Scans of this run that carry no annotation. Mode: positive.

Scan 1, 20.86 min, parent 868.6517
mass/charge,Relative intensity
810.595,1000
809.482,125
808.604,69
685.532,11
683.586,185
587.560,10
506.407,30
502.347,50
464.449,19

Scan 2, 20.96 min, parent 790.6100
mass/charge,Relative intensity
188.082,12
187.081,88
186.078,423
185.077,418
184.074,1000
127.004,15
125.000,38

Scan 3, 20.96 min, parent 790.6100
mass/charge,Relative intensity
747.452,13
731.322,16
649.330,19
527.366,11
526.430,15
504.353,11
503.310,11
188.049,14
186.969,80
185.989,377
184.993,432
183.967,1000

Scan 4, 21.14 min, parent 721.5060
mass/charge,Relative intensity
654.684,19
607.406,17
596.531,22
446.312,15
360.961,18
281.303,32
280.300,125
269.714,18
267.810,16
233.288,22
216.061,19
186.077,25
185.077,128
184.073,1000
156.105,18
135.895,18
97.854,18

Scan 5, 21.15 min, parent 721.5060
mass/charge,Relative intensity
704.523,54
703.627,37
702.422,24
663.911,24
619.311,35
603.599,39
597.550,98
596.595,127
595.357,21
580.616,24
479.407,33
434.299,36
281.308,67
280.282,147
269.333,33
186.116,59
185.073,142
184.035,1000

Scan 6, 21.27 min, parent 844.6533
mass/charge,Relative intensity
826.749,19
824.638,17
808.875,24
787.124,16
786.482,1000
785.456,751
784.530,74
752.668,37
725.546,18
689.276,28
661.536,53
659.496,271
580.217,17
546.404,27
506.429,21
502.268,25
462.361,23
184.062,87

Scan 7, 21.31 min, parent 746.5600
mass/charge,Relative intensity
728.621,127
727.705,31
622.595,11
605.533,841
604.572,127
603.565,76
186.122,11
185.058,144
184.046,1000

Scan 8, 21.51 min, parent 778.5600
mass/charge,Relative intensity
760.505,286
759.533,83
758.818,12
654.452,13
653.544,26
637.549,93
636.500,10
394.225,433
393.217,1000
392.216,744
390.198,465
389.234,192
387.199,249
386.203,363
385.199,208
295.295,27
294.214,21
183.983,21

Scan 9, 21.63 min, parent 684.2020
mass/charge,Relative intensity
475.004,78
429.089,424
418.996,49
400.985,155
359.029,788
355.070,719
341.018,1000
299.062,133
285.010,212
281.051,187
266.999,80
239.095,152
225.043,294
223.064,73
221.085,472
207.033,81
149.045,310
147.066,82

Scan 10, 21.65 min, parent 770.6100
mass/charge,Relative intensity
752.528,11
711.462,81
710.495,256
709.530,25
629.496,1000
407.243,46
364.164,57
184.004,176

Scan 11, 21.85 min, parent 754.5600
mass/charge,Relative intensity
736.537,280
735.524,51
613.443,24
394.254,510
393.257,1000
392.255,634
363.218,165
362.234,254
361.237,156
295.309,24
294.305,20

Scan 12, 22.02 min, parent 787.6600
mass/charge,Relative intensity
769.629,183
768.609,12
766.438,22
728.583,12
727.550,22
524.434,14
186.087,80
185.056,228
183.993,1000

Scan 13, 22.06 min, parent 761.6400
mass/charge,Relative intensity
743.566,150
742.564,13
185.972,119
184.975,316
183.974,1000

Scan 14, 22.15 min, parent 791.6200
mass/charge,Relative intensity
187.081,16
186.078,193
185.077,307
184.074,1000
125.000,37

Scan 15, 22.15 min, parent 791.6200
mass/charge,Relative intensity
762.181,111
732.780,10
526.442,13
525.452,17
507.388,11
506.417,12
186.085,176
185.047,350
184.053,1000

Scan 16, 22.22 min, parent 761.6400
mass/charge,Relative intensity
743.530,210
742.799,24
185.990,141
184.965,280
183.957,1000

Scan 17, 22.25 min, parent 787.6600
mass/charge,Relative intensity
769.528,274
185.993,88
184.982,259
184.000,1000

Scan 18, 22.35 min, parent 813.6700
mass/charge,Relative intensity
804.690,15
795.566,206
794.551,38
753.493,18
186.009,48
184.961,274
183.978,1000

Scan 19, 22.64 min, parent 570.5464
mass/charge,Relative intensity
496.571,88
328.327,170
327.326,30
299.226,455
272.284,1000
271.336,102
254.285,314
253.272,38
225.161,559
207.143,61
163.100,35
158.168,49
151.091,49
149.096,96
137.030,51
134.995,108
123.041,61
121.108,42

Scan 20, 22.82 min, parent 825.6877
mass/charge,Relative intensity
807.595,203
796.249,24
795.431,17
766.488,148
765.482,61
642.570,24
184.840,36
183.963,1000

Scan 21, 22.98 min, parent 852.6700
mass/charge,Relative intensity
822.286,27
793.557,224
792.554,111
669.675,48
668.613,16
566.479,11
565.546,19
186.032,80
184.999,233
184.014,1000

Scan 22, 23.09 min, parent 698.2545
mass/charge,Relative intensity
369.122,104
359.027,21
355.071,82
341.018,19
313.115,21
299.062,294
295.104,245
285.010,22
281.052,426
239.095,339
227.023,14
225.043,660
221.085,1000
209.012,47
207.033,175
167.056,70
149.045,483
147.066,128

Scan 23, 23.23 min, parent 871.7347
mass/charge,Relative intensity
854.007,148
853.301,63
852.578,93
842.041,83
839.471,64
828.816,58
826.718,42
813.585,1000
812.587,741
811.972,66
787.641,49
767.802,55
752.249,39
688.313,935
633.216,57
591.609,58
588.332,43
552.312,40

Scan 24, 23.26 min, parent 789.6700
mass/charge,Relative intensity
771.592,183
770.607,88
186.010,70
184.988,220
184.007,1000

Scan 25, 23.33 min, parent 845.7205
mass/charge,Relative intensity
836.587,622
827.682,478
816.405,524
810.545,190
789.368,194
787.438,293
761.606,667
760.643,245
753.547,635
700.884,204
656.557,212
631.655,317
607.237,351
606.303,197
587.443,425
562.527,229
517.841,215
183.997,1000

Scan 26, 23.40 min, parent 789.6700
mass/charge,Relative intensity
771.651,253
770.746,53
186.007,77
185.031,253
184.027,1000

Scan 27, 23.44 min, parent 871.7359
mass/charge,Relative intensity
688.598,65
353.080,40
344.108,42
325.395,41
304.765,39
268.132,157
185.078,135
184.074,1000
132.104,41
104.107,67

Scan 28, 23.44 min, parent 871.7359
mass/charge,Relative intensity
853.861,608
849.870,124
826.620,198
825.642,223
813.631,1000
812.581,971
811.584,515
809.623,142
795.703,187
787.623,576
786.591,127
689.631,127
688.490,813
687.510,195
633.463,140
616.480,120
268.143,422
183.962,289

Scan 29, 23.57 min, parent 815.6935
mass/charge,Relative intensity
797.709,153
186.043,25
185.036,103
184.055,1000

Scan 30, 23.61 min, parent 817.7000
mass/charge,Relative intensity
808.361,18
799.590,129
798.679,29
796.109,11
788.656,42
787.877,12
786.808,12
774.540,17
757.452,16
630.566,21
612.522,14
503.379,30
187.020,14
185.952,90
184.937,249
183.928,1000

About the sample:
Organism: Homo sapiens
Instrument: LTQ Velos ETD
Method: LC-MS/MS lipidomics, positive mode
Material: blood plasma
Clinical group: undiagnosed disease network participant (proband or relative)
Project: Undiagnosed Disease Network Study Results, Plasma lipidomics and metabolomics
